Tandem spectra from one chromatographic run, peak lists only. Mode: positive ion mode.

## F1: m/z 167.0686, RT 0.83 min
120.083|805
122.088|888
124.085|805
125.063|416
131.057|999
140.038|694
149.098|527
150.998|666
162.008|666

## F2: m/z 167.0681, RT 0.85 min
84.957|195
97.063|292
105.031|212
112.074|150
139.029|362
141.053|265
144.001|239
162.006|310
167.066|999

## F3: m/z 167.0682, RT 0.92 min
84.959|175
102.970|193
111.050|280
120.977|202
124.041|324
126.067|210
133.084|254
136.082|210
138.987|158
143.994|175
147.048|307
149.098|324
167.071|999

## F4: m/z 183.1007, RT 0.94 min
85.069|314
97.067|297
100.074|223
116.965|239
124.052|239
126.968|256
137.021|215
140.043|198
140.080|190
141.959|264
144.106|206
148.964|206
150.077|322
154.094|231
155.043|223
155.070|198
159.968|999
164.101|190
165.092|438
167.069|206
177.976|264
183.102|363

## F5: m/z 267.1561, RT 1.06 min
135.117|615
139.069|846
173.081|692
180.091|846
184.990|641
191.008|794
209.095|974
211.096|692
221.119|512
223.015|846
223.119|999
244.020|359
249.087|794
250.105|641
251.149|589
260.986|333
265.153|872

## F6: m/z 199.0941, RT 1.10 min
134.013|122
135.117|168
139.111|92
141.051|130
155.098|160
159.959|198
166.053|198
173.122|206
181.086|198
181.126|198
183.077|252
183.101|465
199.094|999

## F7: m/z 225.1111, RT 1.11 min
148.979|207
159.982|138
167.066|198
167.099|181
179.023|190
179.071|215
199.948|267
201.008|250
206.077|172
207.065|241
221.060|284
225.108|999

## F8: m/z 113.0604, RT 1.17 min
85.027|736
95.054|999
113.062|762

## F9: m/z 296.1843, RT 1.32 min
114.093|157
125.103|151
139.116|182
143.102|126
161.044|195
165.085|126
171.001|201
174.817|170
182.092|195
183.098|999
183.145|283
184.100|289
185.085|170
214.098|239
261.086|113
277.124|82
278.143|82
279.134|145

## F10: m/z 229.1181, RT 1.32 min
86.123|310
93.068|256
106.038|318
116.073|248
116.092|221
118.089|239
119.088|274
149.051|256
165.000|133
165.018|256
167.068|186
177.096|274
179.036|159
182.082|248
183.111|477
184.116|150
211.098|177
212.112|248
213.073|150
216.828|115
221.036|150
229.115|999

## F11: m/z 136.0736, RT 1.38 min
116.965|160
136.072|999

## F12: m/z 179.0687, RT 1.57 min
99.047|779
114.958|414
140.905|146
141.956|439
143.107|414
156.956|439
157.973|439
159.029|804
159.969|609
162.062|585
179.068|999

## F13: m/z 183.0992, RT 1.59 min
94.997|58
109.066|60
123.049|45
123.083|71
140.985|38
141.958|67
154.055|54
155.110|56
159.967|96
160.078|62
160.968|29
161.069|109
162.004|82
165.096|85
167.087|65
177.974|49
178.981|42
179.984|45
183.099|999

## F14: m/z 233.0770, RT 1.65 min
127.910|55
151.042|250
171.095|194
191.126|176
193.047|185
198.043|204
203.023|407
205.020|157
217.110|204
233.074|999

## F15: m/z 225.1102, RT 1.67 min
141.963|263
159.966|263
181.038|210
197.030|193
206.162|219
225.109|999

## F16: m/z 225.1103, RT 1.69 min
84.058|107
97.105|127
99.047|148
105.064|133
114.093|148
133.101|148
139.074|138
173.136|102
179.071|102
183.101|87
188.145|158
189.127|92
201.969|127
206.094|107
206.125|133
207.141|143
208.954|122
209.109|61
225.110|999

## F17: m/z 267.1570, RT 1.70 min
115.075|168
127.080|174
156.056|94
160.991|161
181.019|94
189.097|241
199.036|221
209.083|107
214.013|174
222.159|134
223.113|134
225.069|127
225.111|114
225.132|201
247.088|215
249.070|275
249.128|154
251.193|248
265.132|228
267.159|999

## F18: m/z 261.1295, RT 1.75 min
105.050|169
106.050|169
143.107|203
173.107|178
187.076|271
189.155|51
197.044|152
199.090|237
204.989|152
216.019|144
225.153|186
227.165|195
240.017|245
242.142|237
243.162|144
245.138|313
246.096|203
261.128|999

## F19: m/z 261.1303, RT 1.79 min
91.056|288
113.055|212
125.096|159
137.093|204
174.990|144
180.063|227
185.057|159
188.069|325
196.999|220
197.032|220
207.144|242
215.054|220
223.098|159
224.173|182
224.988|227
232.062|174
238.031|182
243.115|144
243.184|220
244.070|151
246.080|235
261.131|999

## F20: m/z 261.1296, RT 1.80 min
91.052|141
95.102|157
157.063|125
163.112|125
181.086|130
185.103|136
188.069|304
189.130|228
190.120|119
191.076|130
191.098|174
197.027|141
199.092|109
207.133|125
224.166|125
225.113|136
242.092|125
243.125|114
245.075|195
251.827|125
255.039|125
261.128|999

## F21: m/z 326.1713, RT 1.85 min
110.079|165
112.085|134
122.070|103
153.053|138
156.076|125
157.046|165
165.115|120
168.066|116
179.114|120
181.078|116
223.179|134
240.994|103
253.110|103
262.152|112
264.164|129
280.807|112
281.020|156
282.185|112
292.744|156
307.107|107
318.154|161
326.175|999

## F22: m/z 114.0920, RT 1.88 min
96.079|224
114.091|999

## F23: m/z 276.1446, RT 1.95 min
98.100|198
99.085|290
101.061|227
112.073|213
116.035|701
134.043|290
135.045|227
153.091|439
162.003|276
162.040|772
162.084|241
163.049|397
193.075|184
207.076|191
209.075|340
221.134|276
223.081|220
223.141|241
230.136|198
231.084|198
256.100|191
276.144|999

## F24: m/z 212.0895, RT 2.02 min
105.031|212
113.059|265
141.091|248
149.061|265
150.062|195
153.090|239
169.106|230
170.117|256
175.093|283
193.059|159
195.106|212
212.086|999

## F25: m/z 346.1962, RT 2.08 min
98.059|264
113.057|503
115.063|256
120.066|289
126.057|256
144.114|297
165.072|248
187.070|347
193.049|413
215.067|627
232.092|330
242.136|256
248.094|248
252.110|330
284.156|256
313.211|264
326.178|305
329.171|999
330.184|396
343.099|248
344.145|479
346.198|429

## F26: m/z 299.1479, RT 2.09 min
97.105|191
123.045|191
127.078|250
133.088|208
140.081|191
163.133|308
176.162|241
181.051|275
184.016|150
201.124|258
211.067|166
229.006|183
246.894|233
250.121|183
267.161|233
281.916|241
282.090|258
283.178|549
284.184|233
297.132|166
297.177|383
299.148|999

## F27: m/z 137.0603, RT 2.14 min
84.950|163
102.970|129
120.977|143
121.032|177
122.037|170
137.058|999

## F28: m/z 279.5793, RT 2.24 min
96.048|555
116.114|537
125.099|500
170.057|666
171.046|703
181.051|611
184.062|703
195.070|647
196.131|999
201.005|555
207.864|555
208.057|518
211.054|537
219.018|518
236.143|555
243.159|574
259.072|721
260.150|703
263.075|684
268.030|740
268.074|851
277.070|833

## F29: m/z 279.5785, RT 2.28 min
83.046|243
91.054|264
124.925|257
127.035|243
141.094|250
151.074|378
158.148|250
159.082|278
160.077|228
173.010|243
185.081|778
196.047|235
208.062|293
221.024|264
251.073|335
259.069|657
263.094|328
267.981|250
268.033|250
268.068|999
270.078|257
277.080|757

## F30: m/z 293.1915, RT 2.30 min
95.088|224
99.043|209
114.099|209
123.114|201
127.078|246
128.101|268
135.077|216
137.138|253
193.056|291
193.144|224
202.106|999
206.151|574
217.080|224
221.086|231
237.080|261
267.118|216
271.090|283
274.168|320
276.067|201
279.023|216
282.082|246
293.196|268

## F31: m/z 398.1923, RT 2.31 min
86.097|172
143.099|230
149.095|165
166.038|309
184.076|424
203.071|172
205.083|201
211.091|223
255.131|165
262.151|165
269.126|187
301.099|187
317.140|230
325.167|187
334.176|431
335.166|172
338.183|244
348.207|208
352.190|388
353.180|266
379.177|259
398.194|999

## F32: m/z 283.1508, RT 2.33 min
127.073|291
154.075|220
159.108|252
167.112|330
175.074|165
177.130|173
189.132|197
203.139|181
206.202|220
216.127|236
219.138|181
225.113|165
233.128|283
243.103|220
247.068|197
264.138|322
265.145|197
265.265|142
266.138|220
267.101|189
267.123|220
283.150|999

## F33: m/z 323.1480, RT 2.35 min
116.071|271
121.065|178
149.061|193
175.075|185
186.069|257
187.065|157
189.127|228
200.097|185
207.087|478
224.135|214
235.149|207
247.078|178
277.015|264
289.122|214
294.126|285
303.236|164
305.101|185
307.129|164
314.113|193
316.670|243
321.115|235
323.149|999

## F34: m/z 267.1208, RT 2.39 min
126.099|109
159.089|105
163.047|162
165.090|129
174.043|125
181.065|93
190.090|129
209.086|69
209.135|81
220.134|69
220.169|77
224.084|81
228.130|93
231.138|105
232.133|85
234.085|81
235.076|65
248.112|109
249.144|97
249.190|125
250.121|73
267.120|999

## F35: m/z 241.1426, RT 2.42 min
85.063|206
94.068|166
99.043|206
114.101|206
123.085|173
145.065|173
147.120|193
151.111|173
155.103|186
164.083|206
183.110|166
184.070|200
207.067|186
207.102|186
207.137|226
217.075|180
219.024|213
223.111|193
223.134|346
225.078|166
232.024|166
241.140|999

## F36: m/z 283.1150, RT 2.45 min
93.068|56
111.078|63
121.102|68
129.070|53
142.082|58
143.093|86
147.115|73
165.092|63
167.107|56
177.006|48
193.088|99
196.056|83
207.142|51
209.081|68
250.109|61
255.030|53
259.031|131
265.141|109
267.125|101
267.158|126
281.145|111
283.115|999

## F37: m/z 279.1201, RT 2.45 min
95.085|300
101.059|300
120.080|470
141.122|350
151.073|500
159.111|260
177.046|270
187.095|480
188.102|270
196.025|250
202.060|250
205.040|260
205.086|310
221.827|310
225.147|330
226.038|260
243.122|260
259.101|320
261.135|500
261.311|270
263.088|280
279.120|999

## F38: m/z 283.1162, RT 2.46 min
111.082|63
113.070|57
113.899|61
133.069|59
135.080|59
139.052|61
156.958|73
167.104|63
169.077|86
170.073|73
171.004|71
188.077|59
189.121|57
239.176|57
247.124|65
249.150|90
265.143|220
267.158|113
268.074|73
273.196|73
281.200|63
283.115|999

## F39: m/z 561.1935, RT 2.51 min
177.075|186
181.089|192
185.120|230
212.128|237
215.023|179
231.057|224
235.024|205
253.062|224
265.146|205
281.130|224
283.117|199
285.084|199
293.123|237
313.806|211
357.120|199
377.124|205
399.144|186
408.126|186
459.158|211
509.296|211
511.654|218
561.200|999

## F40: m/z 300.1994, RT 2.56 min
103.094|281
107.054|258
123.119|656
127.112|250
159.062|507
181.052|328
181.105|304
183.101|297
184.172|289
191.094|265
193.139|562
202.104|382
202.151|320
203.115|258
204.112|289
215.140|242
216.122|523
217.126|265
239.093|250
245.039|289
281.140|250
300.200|999

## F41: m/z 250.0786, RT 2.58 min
97.022|632
107.047|530
115.039|755
128.025|673
133.052|775
168.059|571
173.128|571
177.005|632
182.994|530
184.003|530
184.057|938
189.092|530
193.064|755
194.050|571
201.009|816
208.011|550
219.012|571
223.066|632
231.012|530
231.105|571
237.029|999
250.082|938

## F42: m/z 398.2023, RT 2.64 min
97.028|640
125.061|739
166.094|719
174.030|619
181.115|599
203.060|619
223.092|679
224.161|839
227.072|640
233.056|679
237.150|640
249.073|640
249.111|719
265.107|599
266.146|919
280.145|659
281.177|619
289.038|719
311.180|640
337.174|999
365.203|679
381.199|619

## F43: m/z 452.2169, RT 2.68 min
99.042|186
112.085|186
114.053|205
137.055|223
179.082|230
193.092|211
194.084|217
211.089|248
215.073|199
225.107|236
235.056|261
249.109|205
267.158|310
277.108|267
278.101|230
291.037|186
315.191|242
342.660|205
366.149|192
406.210|310
407.214|199
452.218|999

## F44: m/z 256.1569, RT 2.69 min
111.081|685
137.097|628
141.080|885
151.072|999
153.096|742
159.079|542
160.123|628
179.055|656
195.101|742
207.036|742
209.156|542
211.058|913
211.089|771
212.104|856
215.052|685
219.075|742
219.134|514
221.072|970
221.116|799
237.115|685
239.115|714
239.136|599

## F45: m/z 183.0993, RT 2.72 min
85.065|126
90.949|95
94.046|104
97.063|95
113.963|66
121.069|72
123.084|76
125.036|85
126.067|85
127.075|85
153.058|57
154.094|117
155.033|85
159.971|47
165.056|85
167.105|76
183.097|999

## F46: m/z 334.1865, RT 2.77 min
87.044|50
107.049|50
109.957|73
113.060|120
114.061|46
138.991|50
162.082|55
166.094|68
171.030|57
178.121|54
189.113|48
196.106|57
217.107|50
221.077|50
222.073|55
230.993|61
239.006|70
264.158|59
269.051|70
317.294|57
332.005|55
334.186|999

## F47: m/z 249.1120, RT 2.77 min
93.071|702
115.071|648
123.078|945
131.087|621
138.063|648
153.088|459
157.033|999
158.059|864
185.063|621
187.081|783
189.039|756
192.080|621
193.079|918
199.078|702
207.095|648
213.149|621
223.065|648
231.053|675
231.099|783
231.126|810
232.132|675
245.076|648

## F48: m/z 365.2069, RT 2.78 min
101.061|174
123.098|147
126.063|205
126.101|189
149.059|163
153.053|168
170.057|147
179.068|158
191.079|210
202.998|205
255.115|174
312.192|163
320.184|147
321.204|168
328.224|147
329.187|252
330.198|147
347.200|379
348.192|184
357.183|152
363.215|152
365.205|999

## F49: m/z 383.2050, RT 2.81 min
106.050|350
115.054|282
115.112|299
135.077|290
175.109|265
193.119|341
194.059|273
205.120|290
221.078|307
235.128|265
254.144|452
269.136|273
309.169|290
345.147|435
346.153|418
363.158|675
364.152|999
381.107|265
381.169|897
381.196|837
381.292|290
383.203|922

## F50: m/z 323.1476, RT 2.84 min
129.061|153
133.071|130
139.048|111
151.081|153
167.071|130
181.083|111
184.070|134
205.126|180
210.090|194
229.202|111
230.083|134
232.102|190
248.094|166
265.068|185
289.138|157
292.025|111
299.674|111
303.156|116
307.184|217
311.085|116
321.133|236
323.147|999

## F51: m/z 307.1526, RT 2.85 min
95.078|102
117.058|72
117.086|69
121.043|69
127.087|75
139.050|100
155.080|86
165.064|83
187.120|83
190.136|72
237.025|66
265.078|94
273.186|69
279.127|83
287.048|75
289.147|105
290.136|86
291.145|77
292.128|83
293.126|89
305.122|83
307.149|999

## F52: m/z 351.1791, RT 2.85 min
81.069|311
102.065|285
138.054|227
151.038|294
151.057|319
165.056|218
176.101|260
179.071|453
199.115|218
207.065|411
219.086|218
271.012|327
277.180|227
289.137|319
290.150|218
293.134|445
295.151|235
309.184|218
333.161|235
335.177|243
349.153|269
351.178|999

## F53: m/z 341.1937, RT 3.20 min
95.045|423
111.082|384
125.089|487
153.090|563
157.086|320
162.097|346
163.082|384
165.082|410
170.057|819
181.052|999
219.077|320
225.048|423
253.027|410
266.159|359
282.116|359
289.056|371
295.124|653
296.168|384
307.193|333
324.208|384
326.124|371
333.149|371

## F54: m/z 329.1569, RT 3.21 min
107.047|217
110.070|223
155.108|235
156.978|175
163.103|187
167.102|175
169.052|180
176.101|229
192.144|180
193.081|187
225.087|180
237.148|193
242.102|253
243.119|180
247.166|180
254.096|235
255.043|211
271.104|199
275.172|217
296.175|180
321.683|205
329.160|999

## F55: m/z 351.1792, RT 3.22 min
99.047|188
115.114|143
147.118|173
163.077|139
165.054|163
177.059|218
184.065|148
204.132|168
228.070|143
229.046|139
251.113|153
267.096|173
268.102|148
285.081|173
289.071|183
301.083|168
316.097|198
332.085|183
333.182|183
335.246|302
349.202|203
351.180|999

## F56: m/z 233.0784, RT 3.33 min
91.926|91
101.061|132
123.081|137
127.119|141
132.092|119
151.084|119
159.074|110
169.098|119
171.140|160
179.023|114
187.094|146
195.084|141
198.114|73
215.125|123
217.142|146
227.081|119
227.971|141
233.082|999

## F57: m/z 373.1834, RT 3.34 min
79.876|170
97.109|227
105.070|193
121.150|176
165.018|170
179.114|250
183.099|159
183.137|170
233.163|176
245.142|176
264.061|187
266.065|176
273.141|238
305.046|199
330.762|165
336.190|193
341.088|170
341.113|261
358.111|165
359.170|170
359.219|170
373.181|999

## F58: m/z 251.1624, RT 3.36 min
101.063|92
121.041|95
124.988|117
125.094|74
137.094|80
140.029|65
151.147|77
163.120|111
175.141|65
193.078|95
195.911|92
196.008|83
209.078|80
215.125|80
218.989|65
225.078|120
233.150|74
235.167|68
236.094|92
240.030|65
245.070|74
251.161|999

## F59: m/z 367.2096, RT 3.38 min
127.042|66
133.837|61
157.048|59
167.067|63
195.097|63
195.120|64
209.128|63
233.123|68
247.097|66
251.126|432
251.923|61
273.081|70
291.166|125
293.145|207
297.183|70
309.169|66
349.195|99
351.210|108
365.051|78
365.142|140
365.195|404
367.208|999

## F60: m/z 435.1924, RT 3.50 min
87.042|50
107.050|216
121.039|285
133.063|109
134.070|94
139.049|96
225.105|75
237.108|50
250.131|65
271.186|52
287.149|50
299.044|65
312.119|59
315.205|54
334.109|65
355.240|50
380.216|55
403.496|68
417.183|374
418.183|117
433.227|96
435.191|999

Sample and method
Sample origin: Homo sapiens
Instrument: maXis
Preparation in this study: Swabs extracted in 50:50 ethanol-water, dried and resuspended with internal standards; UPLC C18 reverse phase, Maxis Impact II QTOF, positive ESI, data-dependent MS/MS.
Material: skin swab, chest
Clinical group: healthy
Method: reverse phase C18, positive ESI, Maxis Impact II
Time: Week 8
Project: Lululemon clothes study
